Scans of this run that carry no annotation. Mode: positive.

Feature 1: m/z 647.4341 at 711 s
647.425 30
645.500 16
645.032 10
643.503 12
609.421 24
608.418 100
496.532 10
491.252 9
288.141 10
161.133 10

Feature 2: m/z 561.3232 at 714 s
561.323 100
559.517 92
559.381 33
558.328 16
495.365 21
461.985 17
358.184 17
288.143 17
176.066 20
149.136 27

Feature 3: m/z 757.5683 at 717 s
757.566 100
645.443 28
592.390 14
551.497 14
447.299 15
423.279 15
297.090 15
186.119 17
174.149 14
87.042 22

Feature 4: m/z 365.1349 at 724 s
255.140 80
196.072 100
184.885 82
184.166 89
179.138 79
158.978 89
109.098 79
90.977 82
81.106 80
44.981 85

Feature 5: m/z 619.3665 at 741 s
619.366 100
617.454 20
616.501 14
573.368 23
421.201 17
301.214 14
274.169 15
254.985 14
90.978 26
89.059 16

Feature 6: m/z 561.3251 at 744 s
561.323 64
559.517 100
559.389 36
515.320 35
507.346 14
503.306 13
228.951 12
216.931 14
135.000 13
90.977 14

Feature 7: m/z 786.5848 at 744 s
786.579 100
784.577 25
782.542 24
705.008 20
421.275 16
416.940 16
352.788 19
334.053 15
302.679 16
210.001 16

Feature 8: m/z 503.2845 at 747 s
503.284 100
457.276 31
252.891 17
241.036 17
198.088 18
192.032 17
185.984 19
176.070 21
137.131 18
123.120 21

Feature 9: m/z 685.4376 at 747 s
685.434 100
683.426 26
647.115 15
577.377 27
270.973 15
241.070 42
226.956 19
221.041 20
216.917 19
101.098 17

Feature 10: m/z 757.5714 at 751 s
757.573 100
503.107 20
470.221 19
415.035 17
314.159 20
216.926 19
205.145 16
195.147 17
162.992 16
101.031 19

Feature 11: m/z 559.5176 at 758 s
559.518 100
557.445 16
515.322 31
471.178 13
367.376 15
295.768 14
279.180 13
176.077 17
148.115 15
90.976 15

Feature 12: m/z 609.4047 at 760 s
416.037 16
371.099 12
357.069 16
356.072 21
355.068 100
300.052 19
299.060 17
239.096 19
221.084 14
87.045 12

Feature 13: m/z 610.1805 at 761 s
357.068 21
355.066 100
300.057 29
299.058 62
285.009 49
281.049 26
266.992 21
240.090 17
239.095 52
149.043 17

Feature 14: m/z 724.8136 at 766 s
686.434 22
685.436 100
494.939 20
467.206 23
422.872 26
421.221 23
258.172 21
247.833 20
200.120 36
186.123 33

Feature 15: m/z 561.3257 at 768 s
561.332 50
559.520 100
559.379 64
559.008 19
515.312 23
495.195 19
310.343 18
176.065 25
168.045 18
145.005 19

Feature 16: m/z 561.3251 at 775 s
561.324 100
559.512 30
559.377 80
558.544 14
516.342 16
515.310 19
487.318 17
475.537 14
400.175 13
379.182 14

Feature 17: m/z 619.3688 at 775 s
619.368 100
617.469 29
573.369 20
441.364 14
351.223 14
206.971 15
183.060 29
176.065 14
154.988 14
144.073 19

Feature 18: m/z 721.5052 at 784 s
718.564 12
685.431 100
663.482 10
607.387 16
578.518 16
577.507 11
551.364 11
495.258 12
158.962 10
133.080 10

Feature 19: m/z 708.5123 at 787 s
664.458 38
663.453 77
609.395 12
608.395 46
607.389 100
553.333 13
552.333 31
551.329 75
496.270 33
495.266 65

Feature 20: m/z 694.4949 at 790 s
663.455 43
608.396 42
607.396 39
552.505 25
551.501 45
551.324 100
550.488 26
495.269 39
362.925 21
226.950 35

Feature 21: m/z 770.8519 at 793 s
701.439 11
686.443 14
566.881 11
430.912 52
362.930 55
227.957 16
226.951 100
195.006 14
158.966 42
90.977 11

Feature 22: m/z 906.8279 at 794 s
770.841 24
634.896 25
566.882 34
498.903 47
430.914 32
362.926 82
247.166 45
242.283 80
226.951 100
158.968 21

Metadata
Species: Pseudomonas aeruginosa
MS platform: maXis
Preparation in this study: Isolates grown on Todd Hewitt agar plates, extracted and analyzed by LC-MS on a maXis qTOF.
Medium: Todd Hewitt agar
Material: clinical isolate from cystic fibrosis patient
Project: CF Strains Todd Hewitt Agar
Repository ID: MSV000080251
